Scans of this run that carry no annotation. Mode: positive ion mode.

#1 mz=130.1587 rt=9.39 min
strong (>30%): 130.1597
medium (5-30%): 129.0636 130.0662 130.0830

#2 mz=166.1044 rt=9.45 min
strong (>30%): 124.0873
medium (5-30%): 107.9645 126.0743

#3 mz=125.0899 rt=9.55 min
strong (>30%): 124.0871
medium (5-30%): 125.0881
weak (<5%): 124.0397

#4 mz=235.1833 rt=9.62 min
strong (>30%): 86.0960
medium (5-30%): 147.0096 190.0269

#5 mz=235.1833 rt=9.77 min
strong (>30%): 235.1819
medium (5-30%): 86.0968
weak (<5%): 87.1004 104.0069 148.0029 168.0403 176.0666 190.0190 191.0246 193.1113

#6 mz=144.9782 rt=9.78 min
strong (>30%): 121.9660
medium (5-30%): 103.9579 104.0472 131.9640

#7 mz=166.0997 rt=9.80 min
strong (>30%): 166.0997
medium (5-30%): 124.0867 149.0496
weak (<5%): 120.0789 123.0974 125.0835

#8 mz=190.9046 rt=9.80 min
strong (>30%): 149.0535 173.0827
medium (5-30%): 132.9974

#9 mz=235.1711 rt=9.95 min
strong (>30%): 86.0970
medium (5-30%): 104.0119 148.0097 168.0415 190.0226 191.0079

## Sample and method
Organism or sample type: Homo sapiens
Acquired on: maXis
Preparation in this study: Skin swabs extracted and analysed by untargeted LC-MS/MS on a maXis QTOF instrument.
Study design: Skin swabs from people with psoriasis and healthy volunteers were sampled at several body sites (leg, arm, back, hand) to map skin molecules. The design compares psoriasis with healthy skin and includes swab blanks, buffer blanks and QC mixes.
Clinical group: psoriasis
Material: skin swab
Dataset: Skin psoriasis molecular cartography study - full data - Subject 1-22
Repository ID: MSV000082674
